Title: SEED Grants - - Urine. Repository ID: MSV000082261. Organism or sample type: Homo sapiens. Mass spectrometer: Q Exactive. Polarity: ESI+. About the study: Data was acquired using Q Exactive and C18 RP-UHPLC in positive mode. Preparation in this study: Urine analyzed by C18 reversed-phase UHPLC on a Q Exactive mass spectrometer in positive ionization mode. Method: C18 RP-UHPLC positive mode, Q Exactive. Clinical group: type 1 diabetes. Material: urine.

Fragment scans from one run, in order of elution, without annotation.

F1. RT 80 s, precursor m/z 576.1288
56.9651 (21)
174.0208 (15)
192.0331 (345)
193.0374 (13)
210.0437 (999)
211.0473 (37)
218.0114 (35)
228.0544 (183)
236.0230 (598)
237.0265 (27)
254.0334 (911)
255.0370 (39)
272.0437 (42)
309.0891 (11)
327.1013 (297)
328.1041 (20)
340.0491 (11)
345.1125 (45)
353.0808 (67)
358.0590 (24)
371.0914 (23)
397.0707 (743)
398.0738 (71)
415.0812 (265)
416.0848 (22)

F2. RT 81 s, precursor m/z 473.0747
101.9635 (16)
105.0335 (115)
118.0651 (468)
119.0683 (19)
130.0651 (23)
150.9844 (50)
182.9740 (33)
206.9979 (17)
208.0057 (484)
209.0083 (20)
209.9846 (22)
219.0207 (17)
221.9848 (21)
225.0322 (143)
226.0160 (98)
233.0004 (27)
250.0273 (160)
251.0095 (40)
251.9950 (26)
268.0418 (65)
282.0441 (16)
286.0503 (22)
294.0164 (22)
310.0395 (45)
323.0480 (19)
324.0568 (17)
325.0631 (999)
326.0667 (84)
327.0430 (34)
328.0500 (120)
329.0530 (37)
340.0507 (33)
341.0575 (52)
343.0744 (186)
369.0521 (28)
413.0410 (53)

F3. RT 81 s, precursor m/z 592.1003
105.0335 (140)
118.0651 (418)
130.0650 (27)
165.9713 (15)
182.9738 (31)
205.9902 (14)
206.9976 (46)
208.0059 (213)
219.0219 (37)
221.9857 (14)
225.0078 (46)
226.0163 (41)
251.9953 (15)
268.0419 (62)
282.0446 (62)
285.0079 (28)
285.0424 (17)
286.0448 (14)
296.0606 (38)
300.0554 (14)
310.0401 (127)
311.0417 (41)
323.0458 (68)
324.0552 (73)
325.0631 (999)
326.0663 (88)
327.0421 (75)
328.0501 (367)
329.0533 (108)
340.0507 (146)
341.0569 (118)
342.0282 (14)
343.0738 (174)
369.0541 (14)
412.0347 (56)
413.0429 (79)

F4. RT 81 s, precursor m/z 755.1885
86.0603 (22)
185.0751 (22)
192.0332 (273)
210.0438 (861)
228.0538 (147)
236.0229 (589)
254.0334 (939)
255.0375 (38)
258.7491 (23)
272.0436 (22)
312.8326 (24)
327.1000 (271)
345.1123 (29)
357.8390 (24)
397.0710 (999)
398.0291 (21)
398.0727 (149)
406.1679 (22)
415.0817 (472)
415.2441 (22)
520.8666 (21)
594.2185 (23)
736.9445 (26)

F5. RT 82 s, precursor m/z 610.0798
70.0655 (66)
81.0896 (21)
86.0600 (25)
105.0333 (42)
176.8823 (30)
192.0336 (210)
202.0476 (34)
210.0437 (750)
218.0117 (27)
228.0546 (128)
236.0226 (656)
237.0267 (25)
254.0334 (999)
272.0431 (51)
278.8588 (34)
294.1248 (30)
327.1006 (261)
351.0634 (88)
353.0815 (64)
369.0763 (33)
397.0706 (998)
398.0743 (54)
412.0289 (33)
415.0814 (362)

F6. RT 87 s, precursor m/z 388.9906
61.0400 (20)
105.0335 (125)
107.0851 (22)
121.1009 (27)
129.0310 (999)
135.1169 (168)
144.0091 (121)
146.0573 (32)
169.0044 (90)
177.1643 (165)
185.9654 (460)
202.9915 (32)
251.0922 (22)
253.7443 (27)
275.0461 (37)
278.9927 (21)
280.7736 (25)
309.0326 (48)
330.8861 (25)

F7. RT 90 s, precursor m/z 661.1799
97.9913 (37)
116.0014 (50)
134.0119 (31)
142.0176 (28)
160.0285 (48)
188.0381 (23)
192.0334 (42)
206.0492 (114)
218.0487 (30)
224.0611 (39)
259.0749 (999)
260.0569 (45)
277.0857 (492)
321.0751 (92)
382.1468 (20)
409.2814 (22)
438.1331 (105)
482.1234 (303)
483.1224 (36)
507.0891 (23)
521.8707 (22)

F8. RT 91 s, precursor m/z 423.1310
63.9527 (11)
93.0698 (64)
97.9916 (52)
98.9688 (13)
100.1125 (23)
114.0664 (15)
116.0020 (77)
123.1168 (23)
130.0500 (49)
134.0122 (65)
141.0181 (13)
142.0179 (31)
151.1118 (14)
158.1538 (18)
160.0280 (72)
160.1338 (18)
188.0386 (20)
192.0322 (21)
206.0484 (132)
218.0493 (31)
224.0590 (21)
246.9929 (15)
259.0750 (999)
260.0570 (55)
260.0783 (78)
274.0393 (394)
277.0856 (777)
277.1106 (16)
278.0908 (25)
300.1017 (17)
303.0645 (14)
319.1070 (63)
321.0760 (179)
335.0567 (17)
339.0857 (76)
363.0983 (120)

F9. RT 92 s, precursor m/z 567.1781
56.9650 (15)
97.9913 (48)
116.0019 (77)
134.0123 (54)
142.0174 (78)
160.0281 (123)
178.0384 (24)
188.0381 (20)
192.0329 (96)
206.0488 (111)
210.0436 (34)
218.0488 (37)
224.0589 (38)
227.0705 (41)
236.0596 (24)
248.0596 (18)
259.0750 (999)
260.0556 (64)
260.0794 (35)
277.0854 (720)
278.0938 (40)
281.0693 (16)
303.0722 (386)
304.0767 (27)
312.0694 (36)
321.0753 (30)
344.1282 (197)
345.1143 (25)
377.1198 (16)
395.1271 (40)
435.1205 (36)
479.1957 (46)
523.1855 (26)
567.1752 (75)

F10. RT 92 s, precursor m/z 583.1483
91.0545 (28)
130.0499 (13)
155.0029 (28)
155.9745 (37)
157.9899 (135)
165.0000 (59)
173.9851 (14)
175.0165 (92)
176.0007 (30)
183.9822 (14)
189.9953 (14)
200.9955 (39)
208.0053 (119)
230.0270 (54)
232.0419 (206)
234.0212 (999)
235.0245 (80)
243.0427 (43)
246.0450 (13)
251.0486 (13)
261.0319 (39)
273.0319 (165)
274.0395 (440)
275.0464 (616)
276.0262 (55)
291.0422 (33)
293.0576 (635)
294.0604 (58)
307.0369 (460)
308.0395 (31)
319.0372 (275)
320.0406 (26)
360.0995 (73)
361.0844 (113)
393.0894 (16)
411.0987 (47)

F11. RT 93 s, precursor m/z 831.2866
97.9911 (27)
116.0018 (44)
130.0497 (11)
134.0123 (34)
142.0174 (61)
159.0438 (11)
160.0281 (91)
178.0382 (14)
188.0383 (20)
192.0331 (80)
203.0339 (14)
206.0488 (99)
210.0438 (27)
218.0493 (27)
224.0591 (28)
227.0706 (42)
236.0596 (13)
248.0599 (17)
259.0750 (999)
260.0540 (42)
260.0832 (39)
277.0854 (742)
278.0667 (17)
278.0888 (30)
303.0652 (28)
321.0770 (23)
344.1282 (166)
345.1095 (25)
377.1174 (22)
395.1277 (34)
435.1194 (29)
462.1699 (17)
479.1970 (56)
523.1870 (41)
567.1762 (211)
568.1788 (25)

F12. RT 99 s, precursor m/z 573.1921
84.0445 (15)
91.0541 (13)
129.0654 (11)
130.0499 (125)
147.0764 (12)
173.0301 (41)
191.0400 (27)
241.0926 (30)
263.0968 (27)
265.0925 (297)
265.1175 (20)
307.0861 (99)
309.0817 (999)
310.0858 (81)
553.1864 (39)

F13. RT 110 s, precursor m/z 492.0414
61.0401 (221)
98.9864 (33)
116.9972 (28)
135.0076 (38)
181.0171 (158)
199.0278 (277)
214.9636 (22)
217.0384 (44)
223.0394 (81)
241.0502 (146)
244.9794 (191)
259.0765 (31)
262.9893 (587)
281.0000 (105)
287.0005 (247)
305.0107 (999)
323.0214 (338)

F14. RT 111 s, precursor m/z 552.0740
60.9658 (20)
61.0402 (135)
86.0965 (87)
169.9027 (23)
175.0785 (88)
181.0172 (46)
191.9124 (21)
199.0277 (206)
207.1067 (23)
223.0398 (25)
241.0504 (166)
244.9783 (82)
245.9813 (26)
259.0760 (50)
262.9897 (452)
277.0862 (45)
280.9997 (53)
287.0006 (250)
287.0995 (37)
305.0107 (999)
305.0445 (45)
306.0134 (31)
321.0746 (30)
323.0218 (389)
347.0317 (44)

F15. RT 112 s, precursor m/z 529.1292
50.9534 (41)
86.0963 (55)
97.9915 (64)
116.0018 (234)
134.0126 (68)
192.8200 (58)
214.0767 (67)
237.0908 (464)
238.0751 (91)
255.1012 (999)
265.1165 (282)
273.1114 (88)
287.0998 (278)
299.0909 (575)
307.0652 (58)
317.1041 (66)
402.8583 (55)
469.0939 (99)

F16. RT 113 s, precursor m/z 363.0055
61.0398 (24)
89.9636 (250)
109.1011 (21)
114.0659 (21)
131.9855 (284)
132.9697 (120)
141.0371 (30)
149.9961 (594)
151.1109 (39)
157.9655 (68)
160.0284 (39)
168.1019 (171)
169.0320 (20)
169.1226 (29)
174.9914 (598)
175.9746 (152)
180.9940 (45)
186.1126 (146)
187.0419 (39)
193.0018 (999)
194.9737 (20)
196.0055 (101)
196.9894 (45)
198.0212 (164)
207.1021 (30)
212.9842 (41)
215.0004 (38)
223.0165 (29)
239.0109 (83)
241.0268 (86)
249.1111 (26)
257.0232 (33)
259.0749 (98)
267.1214 (43)
277.0855 (39)
302.9747 (34)

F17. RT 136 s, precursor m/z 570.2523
123.0528 (73)
151.0476 (52)
152.0319 (68)
169.0583 (47)
198.0522 (33)
267.1311 (197)
281.0887 (28)
297.0860 (35)
309.0838 (113)
326.1107 (999)
327.1142 (66)

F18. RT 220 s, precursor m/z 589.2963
61.0400 (878)
81.0700 (12)
85.0284 (11)
95.0854 (44)
109.1015 (20)
114.0659 (12)
121.1012 (27)
131.0858 (13)
133.1010 (14)
145.1011 (34)
147.1165 (35)
149.1324 (12)
159.1162 (13)
161.1331 (14)
173.1329 (16)
193.1222 (28)
197.1320 (11)
213.1645 (11)
229.1945 (112)
243.2106 (38)
253.1946 (94)
271.2051 (344)
272.2079 (28)
275.2007 (28)
281.1885 (26)
289.2151 (153)
290.2177 (13)
299.1997 (219)
300.2034 (15)
317.2108 (285)
318.2136 (16)
335.2212 (999)
336.2237 (87)
413.2647 (14)
447.3473 (33)
448.3480 (13)

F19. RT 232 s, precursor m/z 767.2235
59.9259 (27)
62.9404 (27)
167.8220 (39)
189.0549 (132)
245.7471 (51)
274.1432 (999)
275.1482 (76)
354.0969 (116)
433.0816 (38)
665.7308 (47)

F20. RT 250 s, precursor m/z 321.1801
55.0546 (52)
67.0545 (95)
79.0543 (51)
81.0699 (316)
83.0601 (87)
83.0854 (115)
84.0443 (251)
85.0284 (190)
91.0542 (124)
93.0700 (131)
95.0854 (101)
97.1011 (102)
100.0756 (188)
101.0709 (54)
105.0700 (216)
107.0852 (87)
119.0852 (40)
121.1009 (57)
123.1161 (81)
125.0962 (128)
129.0654 (511)
130.0499 (999)
131.0889 (355)
133.1011 (93)
135.0439 (390)
136.0475 (52)
145.1019 (135)
147.0765 (180)
147.1167 (430)
148.0600 (54)
151.0481 (42)
152.0317 (42)
175.1114 (149)
192.1376 (132)
203.0699 (120)
321.1766 (598)

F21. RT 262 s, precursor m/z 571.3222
81.0699 (28)
95.0854 (39)
101.0595 (13)
105.0697 (14)
107.0855 (17)
109.1011 (16)
119.0854 (15)
121.1011 (34)
131.0857 (16)
133.1010 (32)
145.1005 (52)
147.1169 (16)
159.1168 (48)
161.1321 (18)
185.1322 (34)
199.1477 (41)
209.1330 (29)
213.1641 (72)
215.1793 (13)
227.1429 (32)
227.1798 (31)
241.1956 (13)
245.1544 (69)
247.1675 (13)
254.2022 (15)
255.2091 (32)
259.1693 (16)
281.2253 (39)
299.2352 (80)
317.2457 (13)
319.2408 (55)
337.2523 (75)
355.2629 (999)
356.2664 (105)
373.2735 (297)
374.2770 (48)

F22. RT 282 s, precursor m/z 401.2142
81.0698 (7)
114.0660 (25)
159.1160 (5)
173.0785 (8)
231.0838 (318)
232.0871 (6)
343.2094 (24)
383.2058 (15)
401.2143 (999)

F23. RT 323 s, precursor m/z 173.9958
69.0338 (10)
69.0700 (14)
74.9274 (11)
74.9309 (76)
81.0338 (15)
84.9598 (15)
86.0597 (13)
89.9634 (18)
92.9001 (13)
98.9865 (70)
100.0388 (11)
116.0707 (13)
116.9971 (123)
130.0650 (999)
130.1224 (43)
131.0686 (17)
135.0076 (193)
135.0552 (56)
148.0976 (11)
151.9377 (83)
152.9735 (66)
153.0179 (32)
153.9368 (11)
158.0810 (35)
170.9845 (51)

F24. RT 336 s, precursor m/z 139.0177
56.9652 (999)
57.9352 (19)
61.0400 (236)
67.0544 (30)
72.9373 (92)
79.0543 (27)
82.0652 (24)
83.0492 (44)
87.0039 (19)
89.9636 (56)
90.9476 (38)
93.0448 (22)
93.0695 (36)
94.0654 (31)
95.0491 (45)
95.0604 (28)
96.0084 (38)
97.9914 (41)
98.9856 (31)
99.0097 (21)
108.0149 (58)
110.0603 (35)
111.0554 (30)
111.9682 (67)
112.9667 (20)
113.9636 (462)
116.0019 (44)
116.9719 (147)
116.9971 (50)
121.0394 (250)
121.0647 (18)
122.0599 (75)
129.9789 (37)
131.9741 (322)
132.9693 (100)
135.0075 (73)

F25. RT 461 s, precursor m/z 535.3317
57.0703 (78)
251.0468 (339)
307.1082 (585)
363.1718 (999)
417.7945 (74)
419.2342 (284)
522.0192 (66)

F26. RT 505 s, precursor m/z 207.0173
61.0402 (12)
80.9478 (14)
84.9597 (60)
102.9703 (12)
115.9639 (999)
116.0526 (13)
116.9718 (49)
120.0807 (39)
124.0873 (31)
125.0957 (11)
125.9865 (10)
131.0487 (15)
133.9745 (457)
138.9805 (66)
142.9747 (10)
143.9965 (13)
148.0867 (47)
149.0710 (50)
156.9905 (83)
164.0798 (10)
165.1139 (94)
165.9907 (90)
166.0974 (19)
167.0563 (49)
184.0012 (155)
190.0973 (17)
207.0179 (12)

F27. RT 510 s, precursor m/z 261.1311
80.9480 (152)
109.0760 (32)
120.0803 (104)
176.8481 (29)
261.1303 (999)

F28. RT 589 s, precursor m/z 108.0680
66.0341 (399)
67.0420 (487)
68.0498 (97)
81.0576 (98)
108.0686 (999)

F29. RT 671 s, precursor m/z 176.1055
54.0344 (20)
82.0526 (34)
95.0602 (35)
134.0710 (35)
135.0793 (165)
136.0480 (999)
136.0867 (53)
137.0521 (29)
163.9827 (23)
176.1048 (85)

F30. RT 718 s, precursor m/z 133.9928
56.9652 (30)
60.9580 (111)
61.0400 (109)
69.0337 (23)
70.0041 (109)
71.0292 (21)
77.0129 (41)
78.0109 (55)
78.0151 (20)
79.0093 (419)
80.9954 (21)
88.0145 (147)
89.0019 (364)
89.0232 (19)
90.0007 (999)
90.0350 (21)
91.0004 (304)
97.0284 (20)
98.0072 (227)
99.0059 (684)
100.0057 (207)
101.0110 (175)
102.0104 (37)
102.0251 (45)
105.0334 (22)
106.0652 (19)
107.0122 (18)
108.0112 (24)
110.0159 (36)
113.0165 (45)
117.9594 (122)
118.9595 (51)
119.9571 (249)
120.9657 (46)
121.9565 (82)
121.9661 (35)

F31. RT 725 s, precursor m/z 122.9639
56.9652 (307)
61.0077 (13)
70.0128 (175)
79.0179 (999)
88.0231 (398)

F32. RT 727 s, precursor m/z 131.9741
56.9652 (127)
59.0025 (21)
61.0400 (101)
68.0077 (232)
72.9373 (228)
74.9755 (15)
77.0129 (593)
77.9988 (27)
78.9988 (24)
79.0179 (15)
86.0181 (89)
86.0964 (33)
87.0040 (251)
88.0042 (999)
89.0018 (439)
89.0229 (25)
89.9636 (12)
90.0086 (10)
90.9030 (24)
90.9475 (94)
91.0232 (12)
97.0094 (337)
98.0071 (162)
99.0135 (40)
100.0141 (28)
100.0285 (47)
108.9582 (22)
111.0200 (17)
113.9635 (260)
114.9654 (42)
115.9639 (217)
116.9721 (39)
117.9593 (87)
118.9673 (16)
131.9741 (124)

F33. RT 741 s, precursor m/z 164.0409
55.9349 (38)
56.9652 (58)
61.0400 (72)
69.0338 (62)
72.9374 (31)
84.9597 (554)
90.9478 (29)
98.9865 (75)
99.0442 (29)
100.0753 (50)
102.9702 (137)
105.0335 (29)
113.9638 (62)
116.9515 (33)
116.9660 (75)
116.9971 (134)
117.9592 (30)
118.9675 (99)
119.9753 (112)
120.9807 (82)
131.9742 (32)
132.9688 (45)
135.0077 (227)
136.0209 (42)
136.0757 (39)
136.9856 (32)
138.9807 (28)
139.0289 (64)
139.9818 (129)
140.9720 (66)
141.0249 (999)
141.9787 (33)
144.9925 (27)
147.0450 (38)
153.0187 (32)
164.0412 (375)
